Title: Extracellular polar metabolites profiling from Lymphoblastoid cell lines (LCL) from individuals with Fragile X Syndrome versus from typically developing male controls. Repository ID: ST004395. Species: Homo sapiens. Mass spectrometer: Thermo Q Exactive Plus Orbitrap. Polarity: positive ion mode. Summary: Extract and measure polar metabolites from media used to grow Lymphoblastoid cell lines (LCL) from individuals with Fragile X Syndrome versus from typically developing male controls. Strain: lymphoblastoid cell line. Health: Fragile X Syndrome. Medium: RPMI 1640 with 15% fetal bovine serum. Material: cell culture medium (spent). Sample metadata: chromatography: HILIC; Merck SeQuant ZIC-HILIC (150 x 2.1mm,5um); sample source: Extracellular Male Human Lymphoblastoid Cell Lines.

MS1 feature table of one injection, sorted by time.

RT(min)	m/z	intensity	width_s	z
4.27	205.108	4.5e4	9	-
4.27	503.319	3.7e4	12	-
4.29	289.100	3.0e5	30	1
4.29	197.128	2.8e5	20	-
4.29	289.033	7.0e4	13	-
4.29	201.196	6.2e4	27	-
4.29	71.050	4.8e4	29	-
4.29	333.334	4.6e4	27	-
4.29	173.165	4.4e4	35	-
4.29	140.037	3.9e4	20	-
4.29	218.211	3.6e4	19	-
4.32	70.066	3.9e5	9	-
4.32	143.154	2.5e5	36	-
4.32	178.097	5.4e4	38	-
4.32	109.101	4.9e4	12	-
4.32	206.103	4.7e4	30	-
4.32	358.233	4.6e4	113	-
4.32	160.984	4.5e4	33	-
4.34	257.113	3.9e5	16	1
4.34	128.053	2.2e5	12	-
4.34	251.113	4.0e4	14	-
4.34	172.112	3.4e4	9	-
4.37	208.133	8.1e4	104	-
4.37	104.037	6.5e4	142	-
4.37	306.127	6.1e4	16	-
4.37	163.112	4.5e4	14	-
4.39	397.080	2.6e5	52	-
4.39	669.204	1.6e5	19	1
4.39	165.077	7.3e4	27	-
4.39	156.102	6.2e4	23	-
4.39	81.070	4.4e4	25	-
4.41	153.066	3.5e5	20	-
4.41	353.134	2.7e5	23	-
4.41	228.086	2.1e5	22	-
4.41	280.090	9.1e4	19	-
4.41	162.112	8.5e4	23	-
4.41	419.061	8.1e4	36	-
4.41	690.215	7.5e4	11	-
4.41	134.027	7.3e4	17	-
4.41	215.103	6.1e4	52	-
4.41	225.123	5.2e4	23	-
4.41	83.050	4.8e4	19	-
4.41	393.069	4.7e4	11	-
4.44	258.108	3.6e5	17	-
4.44	244.097	1.2e5	45	-
4.44	353.145	1.1e5	23	-
4.44	106.086	5.8e4	88	-
4.44	179.118	4.7e4	22	-
4.44	245.102	4.7e4	10	-
4.44	186.124	4.4e4	27	-
4.44	198.123	4.1e4	7	-
4.46	128.053	3.8e5	26	-
4.46	90.055	3.5e5	10	-
4.46	267.173	2.1e5	46	-
4.46	221.115	9.9e4	21	-
4.46	155.081	7.0e4	133	-
4.46	125.038	6.8e4	37	-
4.46	136.062	5.8e4	35	-
4.46	664.455	4.4e4	10	-
4.49	305.124	3.0e5	23	-
4.49	709.196	1.6e5	47	-
4.49	212.103	1.3e5	29	-
4.49	88.278	1.2e5	24	-
4.49	176.037	9.5e4	20	-
4.49	369.149	8.3e4	16	-
4.49	419.195	5.2e4	14	-
4.49	98.984	4.7e4	32	-
4.49	159.100	4.4e4	14	-
4.49	188.107	4.4e4	17	-
4.49	163.075	4.3e4	38	-
4.51	174.058	3.5e5	29	-
4.51	727.207	2.5e5	20	1
4.51	175.086	1.4e5	54	-
4.51	290.153	1.2e5	23	-
4.51	597.204	8.1e4	13	-
4.51	705.223	7.7e4	11	-
4.51	174.112	7.7e4	17	-
4.51	144.113	3.9e4	14	-
4.53	213.138	3.7e5	52	1
4.53	220.109	2.1e5	19	-
4.53	220.107	1.8e5	20	-
4.53	398.174	1.8e5	21	-
4.53	220.069	1.6e5	14	-
4.53	550.196	1.3e5	10	-
4.53	134.117	8.9e4	19	-
4.53	324.091	6.4e4	22	-
4.53	153.077	5.3e4	10	-
4.53	285.200	5.2e4	11	-
4.56	353.093	3.5e5	27	-
4.56	347.082	1.4e5	29	-
4.56	212.103	1.1e5	16	-
4.56	253.131	1.0e5	21	-
4.56	328.139	7.5e4	17	-
4.56	409.174	7.2e4	16	-
4.56	99.075	5.6e4	77	-
4.56	117.066	5.4e4	14	-
4.58	199.084	3.9e5	23	-
4.58	279.116	2.6e5	51	-
4.58	136.076	1.7e5	54	-
4.58	371.167	1.7e5	11	-
